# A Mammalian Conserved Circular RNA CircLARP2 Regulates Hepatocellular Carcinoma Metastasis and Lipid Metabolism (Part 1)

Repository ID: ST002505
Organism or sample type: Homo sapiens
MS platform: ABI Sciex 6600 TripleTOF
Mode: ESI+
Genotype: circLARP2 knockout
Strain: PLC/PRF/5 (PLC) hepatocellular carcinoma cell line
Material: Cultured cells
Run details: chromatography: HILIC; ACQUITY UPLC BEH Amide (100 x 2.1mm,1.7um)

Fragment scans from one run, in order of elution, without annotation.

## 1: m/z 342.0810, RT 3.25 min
++++ [>50%] at m/z 71.035 122.999.
+++ [20-50%] at m/z 84.055 88.060 90.065 91.050 122.985 152.045 167.017 177.013 252.071 269.088.

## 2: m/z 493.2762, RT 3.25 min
++++ [>50%] at m/z 184.072.
++ [5-20%] at m/z 86.093 186.133.

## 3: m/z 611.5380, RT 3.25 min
++++ [>50%] at m/z 221.087.
+++ [20-50%] at m/z 85.101 95.080 97.099 184.067 356.053 356.069.

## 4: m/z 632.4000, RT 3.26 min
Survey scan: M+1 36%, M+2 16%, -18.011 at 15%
++++ [>50%] at m/z 200.093 200.113 276.132 277.116 339.265 365.190.
+++ [20-50%] at m/z 44.047 268.206 340.293 348.148 356.268 356.311 614.388.

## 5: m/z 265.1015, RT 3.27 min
++++ [>50%] at m/z 136.059.
++ [5-20%] at m/z 44.046 61.011 82.024 82.031 82.067 85.011 102.043 119.037 162.057.

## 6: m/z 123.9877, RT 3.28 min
++++ [>50%] at m/z 66.034 83.066.

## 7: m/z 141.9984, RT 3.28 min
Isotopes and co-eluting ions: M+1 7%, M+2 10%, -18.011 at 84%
++++ [>50%] at m/z 44.048 62.009.

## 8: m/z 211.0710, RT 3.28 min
++++ [>50%] at m/z 141.063 141.069 159.075 194.032.
+++ [20-50%] at m/z 71.068 86.054 86.096 130.076 152.054 153.992 166.031 169.061 193.064.

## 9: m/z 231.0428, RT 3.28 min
++++ [>50%] at m/z 86.005 116.017.
+++ [20-50%] at m/z 43.017 58.994 86.988 128.009 128.019 143.027 154.002 155.990 185.025 185.040.
++ [5-20%] at m/z 86.993 114.000 159.089.

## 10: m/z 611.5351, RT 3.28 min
++++ [>50%] at m/z 57.071 69.072 95.085 325.260 325.282 356.067 611.538.
+++ [20-50%] at m/z 184.070 184.082 203.176 269.217 281.034 316.018 325.295 355.078.

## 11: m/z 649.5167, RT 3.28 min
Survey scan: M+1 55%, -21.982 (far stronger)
++++ [>50%] at m/z 93.065 95.091 131.091 201.158 265.248 339.280.
+++ [20-50%] at m/z 69.072 79.057 81.070 83.051 83.087 91.055 95.081 99.113 107.088 109.099 117.061 121.103 125.129 133.097 135.122 153.132 157.105 161.130 171.114 184.063 197.133 201.174.

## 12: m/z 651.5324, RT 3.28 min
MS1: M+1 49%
++++ [>50%] at m/z 651.537.
+ [<5%] at m/z 57.070 67.052 71.089 79.053 81.064 81.075 83.086 85.100 91.047 93.069 95.085 109.102 117.069 119.084 121.103 131.087 133.099 141.069 145.097 173.129 213.169 247.244 267.261 267.277 311.237 341.297 649.533.

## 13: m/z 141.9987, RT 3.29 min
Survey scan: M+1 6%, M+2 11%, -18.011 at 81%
++++ [>50%] at m/z 62.009.
+++ [20-50%] at m/z 44.048.

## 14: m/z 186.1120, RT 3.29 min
++++ [>50%] at m/z 82.063.

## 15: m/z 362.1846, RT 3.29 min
++++ [>50%] at m/z 172.117.
+++ [20-50%] at m/z 70.063 84.057 98.053 104.053 115.088 130.078 172.102 174.049 256.103.

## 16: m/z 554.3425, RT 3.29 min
++++ [>50%] at m/z 179.051 184.070.
+++ [20-50%] at m/z 71.035 71.044 104.100 105.081 177.037 177.056 179.040 181.027 232.034 283.049 285.053 287.047 338.057 338.067 340.042 340.055 342.037 393.047 395.039 395.072 424.200 444.035 446.059 448.050 501.087 520.298.

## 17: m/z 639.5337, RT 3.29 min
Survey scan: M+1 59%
++++ [>50%] at m/z 353.312.
+++ [20-50%] at m/z 67.053 71.086 81.069 105.071 135.118 147.116 211.141 267.217 269.220 353.282 498.062.

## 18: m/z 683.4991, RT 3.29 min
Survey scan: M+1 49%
++++ [>50%] at m/z 683.494.
++ [5-20%] at m/z 639.533.

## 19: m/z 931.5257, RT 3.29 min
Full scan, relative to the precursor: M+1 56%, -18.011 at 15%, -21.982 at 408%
++++ [>50%] at m/z 626.530.
+++ [20-50%] at m/z 286.980 286.995 287.237 625.482 625.507 625.556 626.554 626.576 627.526 628.554 654.532.

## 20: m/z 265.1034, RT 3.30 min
++++ [>50%] at m/z 136.066.
++ [5-20%] at m/z 82.025 82.067 114.033 114.054 178.065.
+ [<5%] at m/z 56.048 85.005 148.067 162.052 202.070.

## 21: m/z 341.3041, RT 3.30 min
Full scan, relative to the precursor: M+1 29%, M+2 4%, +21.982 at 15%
++++ [>50%] at m/z 57.070 71.084 341.300.
+++ [20-50%] at m/z 43.054 71.089 81.071 83.086 85.095 91.052 95.084 136.054 143.032 152.068 229.030 247.047.

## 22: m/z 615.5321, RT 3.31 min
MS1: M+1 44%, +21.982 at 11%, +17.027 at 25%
++++ [>50%] at m/z 615.527.
++ [5-20%] at m/z 95.089 327.285 327.310 339.283 341.300 341.331 613.514 613.548.
+ [<5%] at m/z 67.050 71.083 83.080 85.096 95.077 107.087 121.097 123.119 125.135 131.078 135.113 149.134 165.167 191.178 259.245 265.246 325.267 329.296 337.267.

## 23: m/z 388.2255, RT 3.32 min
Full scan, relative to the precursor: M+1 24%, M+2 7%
++++ [>50%] at m/z 210.192.
+++ [20-50%] at m/z 251.141 268.172 285.191 354.168.
++ [5-20%] at m/z 81.075 83.087 86.006 86.099 88.037 89.055 95.084 97.006 101.066 109.098 111.050 129.042 133.096 136.054 136.071 137.043 137.087 145.056 162.014 162.028 175.143 240.185 280.180.

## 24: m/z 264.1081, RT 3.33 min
++++ [>50%] at m/z 186.074.
+++ [20-50%] at m/z 81.032 85.029 101.019 102.053 108.042 123.044 126.060 144.069 159.089 180.058.

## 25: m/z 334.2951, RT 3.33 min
++++ [>50%] at m/z 144.101 280.250 298.268 316.282.
+++ [20-50%] at m/z 95.082 104.053 105.069 129.093 146.070 238.207 262.247 280.271 280.285 298.283.

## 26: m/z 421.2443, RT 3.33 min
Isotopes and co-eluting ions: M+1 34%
++++ [>50%] at m/z 120.080 129.097 144.101 161.128 285.048 308.190 421.250.
+++ [20-50%] at m/z 154.998 177.035 179.043 181.036 185.965 231.163 340.055.

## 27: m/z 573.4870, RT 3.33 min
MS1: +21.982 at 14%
++++ [>50%] at m/z 313.276 573.486.
++ [5-20%] at m/z 71.083 83.086 135.122 177.164 243.219 311.259 313.291 339.296.

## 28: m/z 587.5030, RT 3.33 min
++++ [>50%] at m/z 313.286.
+++ [20-50%] at m/z 71.082 81.068 83.083 95.086 104.109 239.240 311.249 327.285.

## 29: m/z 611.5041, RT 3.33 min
++++ [>50%] at m/z 325.277.
+++ [20-50%] at m/z 69.068 81.066 97.100 222.095 325.262 327.293 355.057 355.076 356.053.

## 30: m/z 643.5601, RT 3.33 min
++++ [>50%] at m/z 643.552.
++ [5-20%] at m/z 341.315.

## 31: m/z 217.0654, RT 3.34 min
++++ [>50%] at m/z 82.029 84.056.
+++ [20-50%] at m/z 45.034 83.047 111.041 155.068 171.044 173.079.

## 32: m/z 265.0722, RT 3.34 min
++++ [>50%] at m/z 136.062.
++ [5-20%] at m/z 56.051 61.011 82.027 114.032 114.053 178.072.
+ [<5%] at m/z 82.064 122.068 148.065.

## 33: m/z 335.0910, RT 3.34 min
++++ [>50%] at m/z 84.043 100.019.
+++ [20-50%] at m/z 67.051 84.049 104.047 115.036 116.067 144.062 145.095 146.054 162.064 173.016 176.068 203.040.

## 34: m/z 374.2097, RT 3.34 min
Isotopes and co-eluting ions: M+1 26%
++++ [>50%] at m/z 196.159 196.185 237.121 340.163.
+++ [20-50%] at m/z 237.136 254.152 271.187.
++ [5-20%] at m/z 86.092 86.100 95.084 137.036 139.050 226.153 282.144 296.032 329.186.

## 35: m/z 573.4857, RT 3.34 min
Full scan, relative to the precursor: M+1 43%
++++ [>50%] at m/z 573.489.
+++ [20-50%] at m/z 109.101 313.265.
++ [5-20%] at m/z 121.101 135.113 237.210 243.210.

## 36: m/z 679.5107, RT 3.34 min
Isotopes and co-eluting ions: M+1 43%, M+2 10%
++++ [>50%] at m/z 679.506.
+++ [20-50%] at m/z 603.547.
++ [5-20%] at m/z 661.527.
+ [<5%] at m/z 265.266 661.470 661.491 677.449 677.482.

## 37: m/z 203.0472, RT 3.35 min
++++ [>50%] at m/z 130.055 157.078 185.082.

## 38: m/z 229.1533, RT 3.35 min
++++ [>50%] at m/z 153.993.
+++ [20-50%] at m/z 111.987.
++ [5-20%] at m/z 43.018.

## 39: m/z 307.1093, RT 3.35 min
++++ [>50%] at m/z 189.066.
+++ [20-50%] at m/z 91.052.
++ [5-20%] at m/z 69.041 114.038 115.023 128.055 289.091.

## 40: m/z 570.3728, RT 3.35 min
++++ [>50%] at m/z 184.074.
+++ [20-50%] at m/z 133.061 133.073 177.112 184.063 221.139 283.174 371.213 570.370.

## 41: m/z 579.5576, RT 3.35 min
++++ [>50%] at m/z 69.066 138.137 179.034 184.068 240.247.

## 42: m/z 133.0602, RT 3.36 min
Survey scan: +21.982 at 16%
++++ [>50%] at m/z 70.066 74.024.

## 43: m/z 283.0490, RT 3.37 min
++++ [>50%] at m/z 136.063 265.099.
+++ [20-50%] at m/z 45.036 151.090.

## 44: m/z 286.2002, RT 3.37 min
++++ [>50%] at m/z 85.025.
+++ [20-50%] at m/z 154.069.

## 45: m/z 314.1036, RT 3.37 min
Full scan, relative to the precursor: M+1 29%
++++ [>50%] at m/z 56.054 61.008 104.057 105.035 107.050 119.044 136.072 147.043 150.061 164.063 194.094.

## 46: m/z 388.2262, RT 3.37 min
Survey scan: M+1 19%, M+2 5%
++++ [>50%] at m/z 210.188.
+++ [20-50%] at m/z 251.146 268.188.
++ [5-20%] at m/z 81.071 95.082 116.014 123.120 137.040 162.020 175.146 179.047 179.055 193.156 225.125 225.138 234.192 240.193 240.200 251.166 267.199 285.212 296.156 296.175 309.205 343.192 354.171 354.189 388.231.

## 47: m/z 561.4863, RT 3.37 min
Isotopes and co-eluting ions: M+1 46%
++++ [>50%] at m/z 121.092.

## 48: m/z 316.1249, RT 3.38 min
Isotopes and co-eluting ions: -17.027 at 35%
++++ [>50%] at m/z 255.103.
+++ [20-50%] at m/z 216.090 216.109 284.093 284.110 299.087.
++ [5-20%] at m/z 184.069 223.070 228.034 228.112 228.125 270.108.

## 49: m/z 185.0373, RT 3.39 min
++++ [>50%] at m/z 97.075.
++ [5-20%] at m/z 43.016 69.072 72.080 82.061 97.082 99.062 108.042 123.084 123.094 125.000 130.064 167.115.

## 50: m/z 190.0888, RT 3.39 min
++++ [>50%] at m/z 72.078 86.045 118.061 120.078 173.058 173.071.
+++ [20-50%] at m/z 106.059 114.034 120.035 128.044 145.049 145.073 146.049 146.068 156.063.

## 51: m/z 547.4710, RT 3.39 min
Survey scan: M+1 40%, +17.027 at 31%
++++ [>50%] at m/z 95.090.
+++ [20-50%] at m/z 81.068 93.066 121.097 135.110 184.070 191.172 247.242 265.245.
